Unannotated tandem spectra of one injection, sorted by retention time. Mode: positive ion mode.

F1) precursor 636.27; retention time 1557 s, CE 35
Strong (over 25%) | 618.23
Weak (up to 25%) | 617.40, 608.32, 607.31, 590.27, 473.24, 472.23, 469.23, 626.93, 498.17, 499.17, 589.42, 600.37

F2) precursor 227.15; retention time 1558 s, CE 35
Strong (over 25%) | 184.13, 185.12
Weak (up to 25%) | 209.08

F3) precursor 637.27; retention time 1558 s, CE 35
Strong (over 25%) | 619.23, 618.36
Weak (up to 25%) | 609.21, 608.39, 591.37, 474.29, 473.20, 500.29, 470.27, 499.14, 469.23, 627.79, 601.32, 482.25, 590.18

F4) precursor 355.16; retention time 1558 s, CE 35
Strong (over 25%) | 337.14
Weak (up to 25%) | 319.08, 208.16, 267.03, 130.13, 190.10, 345.91

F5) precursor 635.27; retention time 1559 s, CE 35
Strong (over 25%) | 617.21, 618.25, 605.15
Weak (up to 25%) | 616.57, 606.25, 607.26, 608.27, 615.22, 472.31, 468.14, 589.35, 498.15, 454.30, 590.39

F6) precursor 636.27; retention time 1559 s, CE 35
Strong (over 25%) | 618.24
Weak (up to 25%) | 617.34, 608.23, 607.18, 590.29, 473.30, 469.26, 626.61, 472.20, 499.21, 481.13

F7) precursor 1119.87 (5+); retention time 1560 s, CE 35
Strong (over 25%) | 1357.57, 1358.62, 1085.47, 1369.86, 1370.90, 1374.33, 1284.56, 1373.55, 1333.10, 1362.42, 1353.08, 1354.04, 1101.74, 1336.93
Weak (up to 25%) | 1336.23, 1361.73, 1332.16, 1365.97, 1334.04, 1086.18, 1341.16, 1375.15, 1096.36, 1349.50, 1338.15, 1093.68, 1337.54, 1090.44, 1283.51, 1325.12, 1345.35, 1318.67, 1367.03, 1348.46, 1101.02, 1099.15

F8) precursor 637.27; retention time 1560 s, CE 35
Strong (over 25%) | 619.22, 618.24
Weak (up to 25%) | 609.23, 608.19, 591.37, 473.15, 590.20, 617.55, 469.24, 499.24, 474.31, 500.22, 470.24

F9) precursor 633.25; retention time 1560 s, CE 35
Strong (over 25%) | 605.17
Weak (up to 25%) | 615.24, 587.28, 614.60, 466.18, 468.20

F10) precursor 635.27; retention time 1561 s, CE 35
Strong (over 25%) | 617.25, 618.21, 605.21
Weak (up to 25%) | 606.23, 607.24, 608.23, 615.14, 616.25, 468.23, 589.32, 472.25, 498.17, 590.33, 480.19, 469.12

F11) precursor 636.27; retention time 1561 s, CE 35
Strong (over 25%) | 618.30, 617.41, 608.27
Weak (up to 25%) | 607.27, 590.37, 473.29, 469.25, 472.31, 606.66, 499.25, 468.18, 498.26, 589.26, 626.97

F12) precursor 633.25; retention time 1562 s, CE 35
Strong (over 25%) | 605.21
Weak (up to 25%) | 615.19, 587.22, 466.10, 614.25

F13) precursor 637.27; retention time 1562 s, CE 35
Strong (over 25%) | 619.27, 618.39, 609.24
Weak (up to 25%) | 608.22, 591.34, 617.61, 473.28, 469.20, 590.35, 500.19, 499.24, 470.30, 607.38, 474.37, 601.27, 468.22

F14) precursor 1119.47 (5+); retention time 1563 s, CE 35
Strong (over 25%) | 1357.60, 1085.16, 1336.58, 1369.83, 1374.00, 1332.97, 1373.23
Weak (up to 25%) | 1353.11, 1361.93, 1358.47, 1356.50, 1361.04, 1370.77, 1369.05, 1353.91, 1283.58, 1335.48, 1337.54, 1284.54, 1101.86, 1093.27, 1099.18, 1341.66, 1089.53, 1362.69, 1096.14, 1329.59, 1359.63, 1365.75, 1328.37, 1376.30, 1331.84, 1086.20, 1106.40, 1339.40, 1325.31

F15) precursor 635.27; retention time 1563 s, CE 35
Strong (over 25%) | 617.14, 605.21, 618.22, 606.23
Weak (up to 25%) | 607.24, 608.21, 615.23, 468.17, 589.30, 472.17, 498.29, 587.33, 469.18

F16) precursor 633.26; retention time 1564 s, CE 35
Strong (over 25%) | 605.16
Weak (up to 25%) | 615.17, 587.30, 466.18, 468.22

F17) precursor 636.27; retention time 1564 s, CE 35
Strong (over 25%) | 618.23, 617.34
Weak (up to 25%) | 608.35, 607.41, 590.25, 469.19, 472.22, 473.21, 468.08, 498.05, 589.25, 481.37, 499.25

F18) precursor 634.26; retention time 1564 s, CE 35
Strong (over 25%) | 606.22, 605.29
Weak (up to 25%) | 616.19, 615.24, 588.20, 587.24, 466.07, 624.85

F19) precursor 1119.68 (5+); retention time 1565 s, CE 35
Strong (over 25%) | 1358.14, 1357.07, 1370.04, 1373.48, 1337.20, 1374.30, 1085.18, 1332.51
Weak (up to 25%) | 1361.43, 1336.27, 1371.06, 1086.04, 1353.72, 1362.71, 1284.21, 1366.28, 1340.62, 1326.03, 1330.28, 1335.36, 1328.59, 1081.57, 1333.35, 1377.05, 1362.11, 1352.70, 1324.30, 1339.19, 1337.99, 1375.05, 1367.22, 1344.36, 1095.79, 1348.77, 1101.33, 1101.98

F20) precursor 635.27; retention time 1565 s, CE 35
Strong (over 25%) | 617.23, 618.24, 605.15, 606.26
Weak (up to 25%) | 607.26, 616.51, 608.30, 615.23, 468.17, 589.31, 472.30, 498.20, 590.38, 469.28, 587.37, 480.21, 588.37

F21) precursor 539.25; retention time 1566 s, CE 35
Strong (over 25%) | 291.14
Weak (up to 25%) | 521.34, 273.16, 529.85, 520.71, 503.19, 272.39, 495.24, 377.31, 197.17, 289.41, 494.19, 255.15, 467.22, 215.07, 271.32, 507.51, 530.79

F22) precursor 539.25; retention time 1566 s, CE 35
Strong (over 25%) | 292.12, 291.06, 522.20
Weak (up to 25%) | 274.18, 504.04, 521.55, 273.25, 530.91, 496.37, 256.15, 478.11, 479.64, 216.29, 531.79, 522.91, 520.89, 255.30

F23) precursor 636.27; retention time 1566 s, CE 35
Strong (over 25%) | 618.21, 617.34
Weak (up to 25%) | 608.29, 607.18, 590.28, 468.24, 469.26, 472.23, 473.27, 589.26, 498.24, 626.62, 499.18

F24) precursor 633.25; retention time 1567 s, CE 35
Strong (over 25%) | 605.20
Weak (up to 25%) | 615.17, 587.23, 614.38, 470.21, 466.15

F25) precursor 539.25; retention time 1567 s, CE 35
Strong (over 25%) | 291.10
Weak (up to 25%) | 273.18, 520.74, 503.32, 255.18

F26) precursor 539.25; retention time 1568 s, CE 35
Strong (over 25%) | 292.20, 291.11, 522.10
Weak (up to 25%) | 530.94, 274.26, 273.25, 504.29, 478.26, 523.55, 255.15, 520.85, 350.61, 495.64, 496.42, 272.46, 526.38, 371.34, 256.27, 393.23, 215.15, 410.19, 470.05

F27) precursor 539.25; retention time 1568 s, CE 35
Strong (over 25%) | 292.14, 293.17, 523.25, 291.12
Weak (up to 25%) | 522.52, 504.96, 274.36, 275.30, 531.76, 497.15, 479.06, 273.24, 257.32, 532.59, 215.10, 256.22, 198.23, 221.52, 518.36, 521.14, 513.31, 213.99, 199.38, 255.54, 216.33

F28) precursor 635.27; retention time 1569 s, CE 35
Strong (over 25%) | 617.15
Weak (up to 25%) | 607.31, 606.19, 589.26, 468.30, 472.30, 498.32

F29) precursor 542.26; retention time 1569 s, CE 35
Strong (over 25%) | 293.15, 524.18, 294.20, 292.07, 523.43, 275.30, 291.10
Weak (up to 25%) | 276.11, 274.30, 413.16, 506.26, 532.87, 258.15, 273.36, 498.35, 395.27, 479.78, 154.17, 525.28, 257.25, 467.09, 497.27, 412.00, 510.18, 234.96, 505.54, 199.21, 217.15, 394.12, 200.23, 184.11, 481.17, 535.83, 406.46, 482.35, 456.15

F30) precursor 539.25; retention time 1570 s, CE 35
Strong (over 25%) | 291.09
Weak (up to 25%) | 273.12, 520.98, 503.12, 520.18, 255.15

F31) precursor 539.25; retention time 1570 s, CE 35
Strong (over 25%) | 292.16, 291.08, 522.17
Weak (up to 25%) | 274.22, 504.12, 530.95, 521.43, 273.15, 496.36, 256.31, 478.08, 255.37, 531.78, 153.00, 494.34, 495.50, 197.30, 215.02, 512.24, 455.26

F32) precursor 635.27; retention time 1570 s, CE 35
Strong (over 25%) | 617.22
Weak (up to 25%) | 607.31, 589.23, 468.16, 472.22, 606.64, 498.27

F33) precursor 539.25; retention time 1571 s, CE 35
Strong (over 25%) | 293.12, 292.12, 523.14, 291.09, 275.28, 505.09
Weak (up to 25%) | 274.26, 522.45, 497.24, 531.76, 273.25, 479.11, 524.26, 404.17, 527.28, 532.51, 496.52, 216.03, 255.70, 215.22, 509.19, 199.10, 521.56, 257.14, 376.44, 439.18, 234.27, 184.22, 480.81, 477.53, 382.02, 452.22, 198.36, 197.21, 258.19, 475.50

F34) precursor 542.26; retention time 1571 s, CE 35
Strong (over 25%) | 293.18, 524.01, 292.18, 294.20, 275.23, 395.25, 291.15
Weak (up to 25%) | 413.27, 506.13, 276.31, 532.88, 498.34, 522.76, 274.19, 394.25, 505.39, 257.24, 479.56, 495.61, 273.02, 419.72, 216.32, 480.46, 497.25, 412.32, 447.28, 200.25, 460.49, 496.35, 456.21, 199.25, 201.13, 232.27, 290.51, 514.39, 198.00

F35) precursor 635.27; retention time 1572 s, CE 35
Strong (over 25%) | 617.29, 618.22
Weak (up to 25%) | 616.67, 605.12, 607.32, 606.22, 468.13, 608.35, 615.19, 589.25, 472.16, 498.14, 469.18, 590.34, 480.20

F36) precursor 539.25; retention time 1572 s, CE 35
Strong (over 25%) | 291.17
Weak (up to 25%) | 521.18, 273.25, 503.27, 520.31, 255.20, 530.18, 495.34, 522.07, 197.14, 272.63, 502.63, 493.19, 529.55

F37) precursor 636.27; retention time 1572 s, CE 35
Strong (over 25%) | 618.27
Weak (up to 25%) | 617.32, 608.27, 607.48, 590.29, 469.19, 468.17, 473.19, 499.26

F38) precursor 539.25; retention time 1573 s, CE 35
Strong (over 25%) | 292.13, 291.10, 522.11
Weak (up to 25%) | 273.15, 531.02, 504.25, 274.23, 521.14, 496.35, 508.31, 198.24, 215.12, 393.05, 256.17, 444.12, 523.40, 255.26, 216.31, 526.70, 207.09, 478.31, 392.43, 525.45, 503.13, 197.53, 513.14, 479.52, 238.52, 512.19, 472.35, 231.16, 377.19

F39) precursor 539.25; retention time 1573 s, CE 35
Strong (over 25%) | 292.28, 275.20, 293.27, 523.36, 291.15, 497.23, 522.67
Weak (up to 25%) | 531.76, 505.09, 457.20, 274.26, 273.34, 404.27, 191.21, 201.29, 197.26, 199.36, 412.07, 219.16, 272.33, 217.14, 532.71, 198.30, 524.19, 317.30, 479.08, 378.41, 237.12, 175.27, 518.09, 181.13, 173.23, 234.20, 506.83, 480.76, 215.37

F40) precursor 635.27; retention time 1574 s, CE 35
Strong (over 25%) | 617.23, 618.24
Weak (up to 25%) | 605.17, 606.21, 607.26, 468.19, 608.23, 615.18, 589.44, 498.18, 480.27, 469.20, 472.21

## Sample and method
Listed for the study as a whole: Physcomitrium patens, blank sample
Instrument: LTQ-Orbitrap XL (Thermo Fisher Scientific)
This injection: strain: Gransden; organism: Physcomitrium patens; treatment: 14C treatment
Title: Physcomitrella patens metabolite analysis using stable isotopes
